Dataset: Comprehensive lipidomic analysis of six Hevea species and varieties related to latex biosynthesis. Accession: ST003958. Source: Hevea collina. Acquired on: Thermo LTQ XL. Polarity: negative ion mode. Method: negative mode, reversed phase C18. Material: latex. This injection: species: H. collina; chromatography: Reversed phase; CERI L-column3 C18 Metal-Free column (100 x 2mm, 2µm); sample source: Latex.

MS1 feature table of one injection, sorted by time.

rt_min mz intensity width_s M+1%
22.35 485.3 5.4e3 260 -
22.35 915.7 5.1e3 17 -
22.42 924.7 2.8e4 16 55
22.42 593.2 1.4e4 420 -
22.42 729.2 2.0e3 13 -
22.49 911.7 1.6e4 13 -
22.49 765.6 4.6e3 26 -
22.49 250.1 2.7e3 19 -
22.56 852.2 2.1e3 25 -
22.71 728.6 4.2e4 14 47
22.71 745.6 4.0e4 14 42
22.71 682.6 3.7e4 14 47
22.71 718.6 3.6e4 18 51
22.71 720.6 1.4e4 14 -
22.78 858.7 2.8e3 17 -
22.98 883.7 4.2e4 17 56
22.98 900.7 4.1e4 17 52
22.98 873.6 1.4e4 17 64
23.05 917.7 1.8e4 20 47
23.12 926.7 3.7e4 25 74
23.12 943.7 1.9e4 21 53
23.12 1262.7 2.4e3 132 -
23.19 916.7 8.2e3 25 -
23.19 637.1 5.6e3 60 -
23.19 1106.1 3.4e3 634 -
23.26 759.6 1.1e4 16 -
23.26 696.7 6.9e3 16 -
23.26 1146.0 2.2e3 104 -
23.46 1190.6 2.4e3 29 -
23.53 485.3 6.3e3 116 -
23.60 859.7 4.5e4 16 51
23.60 849.6 1.5e4 16 -
23.67 1129.3 7.8e3 118 -
23.67 1029.8 6.5e3 29 -
23.67 914.7 2.7e3 20 -
23.74 885.7 6.4e4 16 60
23.74 875.7 2.2e4 16 59
23.74 927.7 1.0e4 25 -
23.74 902.7 7.5e3 16 -
23.81 1055.8 1.1e4 25 61
23.88 250.1 2.9e3 112 -
23.94 945.7 5.0e4 16 59
23.94 918.7 2.5e4 16 65
23.94 233.2 7.3e3 179 -
24.01 928.7 1.2e5 21 60
24.08 883.3 2.6e3 43 -
24.27 885.7 2.1e4 17 -
24.27 873.7 4.1e3 18 -
24.37 1031.8 8.8e3 14 72
24.44 1251.9 4.9e3 42 -
24.51 1057.8 1.2e4 23 71
24.58 887.7 2.0e5 16 52
24.58 877.7 5.4e4 16 63
24.58 904.7 1.9e4 16 60
24.58 986.6 4.2e3 29 -
24.58 881.6 2.1e3 15 -
24.64 715.2 3.1e3 67 -
24.71 543.1 5.4e3 261 -
24.71 791.2 3.7e3 38 -
24.71 261.9 2.1e3 31 -
24.78 233.2 6.3e3 57 -
24.90 956.8 1.9e4 14 72
24.90 973.7 6.7e3 14 -
24.90 1227.9 2.7e3 27 -
24.90 250.1 2.6e3 86 -
25.02 1253.9 7.6e3 19 67
25.02 1033.8 7.2e3 18 91
25.16 1059.8 1.3e4 21 75
25.22 1122.3 2.9e3 124 -
25.33 1255.9 9.4e3 25 73
25.44 915.7 3.1e4 15 66
25.44 905.7 8.9e3 15 66
25.44 485.3 7.6e3 17 -
25.51 1229.9 6.7e3 19 -
25.51 543.1 4.5e3 29 -
25.51 226.9 2.2e3 19 -
25.58 1146.0 2.7e3 27 -
25.58 234.1 1.6e3 44 -
25.65 249.1 1.8e4 230 15
25.65 638.2 2.8e3 41 -
25.70 233.2 7.2e3 64 -
25.70 1502.2 4.6e3 12 79
25.75 1061.8 9.9e3 14 72
26.07 543.1 4.2e3 83 -
26.07 926.2 3.0e3 28 -
26.07 748.6 2.9e3 14 -
26.07 261.9 2.7e3 43 -
26.10 1127.9 3.5e3 14 -
26.17 807.2 2.4e3 34 -
26.24 1257.9 7.6e3 33 78
26.24 943.8 5.4e3 15 -
26.39 637.1 6.3e3 170 -
26.39 1064.8 2.6e3 12 -
26.44 789.2 7.7e4 11 49
26.44 593.2 3.4e4 11 42
26.44 485.3 2.6e4 11 24
26.44 501.1 2.6e4 11 31
26.44 685.2 9.5e3 24 -
26.44 425.1 6.5e3 138 -
26.44 883.2 5.6e3 20 -
26.65 250.2 2.7e3 57 -
26.77 1154.9 9.6e3 11 -
26.82 1144.9 4.5e3 19 -
26.89 250.1 3.0e3 45 -
27.07 686.2 2.9e3 54 -
27.12 261.9 2.5e3 67 -
27.19 233.2 6.4e3 169 -
27.26 249.1 1.6e4 142 -
27.26 638.2 3.5e3 118 -
27.26 1122.3 2.8e3 50 -
27.33 543.0 3.6e3 35 -
27.33 1318.0 3.6e3 35 -
27.59 581.0 2.8e3 65 -
27.64 1320.0 4.9e3 23 -
27.71 637.1 5.8e3 127 -
27.71 425.1 4.2e3 107 -
27.71 1516.1 3.5e3 20 -
27.92 1322.0 3.7e3 28 -
27.92 219.8 2.6e3 103 -
28.24 807.2 4.0e3 97 -
28.24 1520.1 2.9e3 22 -
28.30 517.1 4.7e3 135 -
28.30 1537.1 2.5e3 17 -
28.35 638.1 2.4e3 92 -
28.48 543.0 3.9e3 154 -
28.48 792.2 2.5e3 28 -
28.55 715.2 5.3e3 162 -
28.55 681.0 2.1e3 33 -
28.62 502.1 2.7e3 17 -
28.76 805.2 2.1e4 292 57
28.90 944.2 3.9e3 184 -
28.97 311.2 2.2e3 58 -
29.04 1065.3 2.7e3 37 -
29.04 250.2 2.3e3 66 -
29.10 261.9 3.1e3 50 -
29.10 1262.7 2.1e3 41 -
29.24 425.1 4.2e3 159 -
29.24 581.0 3.6e3 107 -
29.24 729.2 1.9e3 21 -
29.31 250.1 3.6e3 58 -
29.31 1122.3 2.8e3 141 -
29.38 517.1 4.9e3 111 -
29.38 325.2 1.9e3 33 -
29.45 881.2 1.8e4 227 72
29.45 1078.3 5.8e3 213 -
29.45 792.2 2.3e3 99 -
29.52 713.2 4.1e4 309 42
29.52 789.2 3.2e4 165 -
29.52 925.2 6.9e3 166 -
29.52 1003.3 3.4e3 92 -
29.65 261.9 4.3e3 53 -
29.72 697.2 2.0e3 29 -
30.00 1077.3 6.6e3 237 -
30.20 1001.3 9.6e3 158 70
30.27 261.9 3.8e3 37 -
30.27 638.2 2.5e3 44 -
30.34 1129.3 7.7e3 223 -
30.34 250.1 2.9e3 45 -
30.41 789.2 2.7e4 60 -
30.41 926.2 5.2e3 146 -
30.41 226.9 3.1e3 119 -
30.61 594.2 7.1e3 43 -
30.68 637.1 8.1e3 89 -
30.68 502.1 4.7e3 88 -
30.82 1262.7 2.1e3 26 -
31.07 791.2 4.1e3 23 -
31.10 501.1 1.1e4 234 -
31.21 543.1 3.6e3 56 -
31.21 452.9 2.2e3 9 -
31.23 384.9 3.8e3 23 -
31.26 306.9 2.7e3 16 -
31.29 1190.6 2.0e3 13 -
31.36 249.1 1.2e4 24 -
31.38 1262.7 2.4e3 10 -
31.40 238.9 3.1e3 10 -
31.50 1129.4 6.9e3 8 -
31.50 882.2 3.3e3 17 -
31.53 306.9 2.9e3 8 -
31.60 501.1 1.1e4 18 -
31.60 316.9 7.5e3 40 -
31.62 1146.0 2.6e3 3 -
31.64 249.1 1.3e4 18 -
31.64 713.2 4.0e3 16 53
31.70 501.1 1.1e4 43 -
31.70 642.1 3.0e3 33 -
31.70 880.4 2.0e3 11 -
31.73 594.2 2.9e3 10 -
31.81 543.1 5.4e3 46 -
31.81 1122.3 2.7e3 23 -
31.91 789.2 3.6e3 9 -
31.91 1146.0 2.6e3 12 -
31.92 233.2 6.6e3 16 -
31.93 249.1 1.5e4 8 -
31.97 593.1 3.9e3 7 -
32.00 1106.1 3.4e3 83 -
32.02 1262.6 2.2e3 8 -
32.05 212.9 1.2e3 6 -
32.06 593.2 4.3e3 15 -
32.08 249.1 1.1e4 4 22
32.15 249.1 1.4e4 5 -
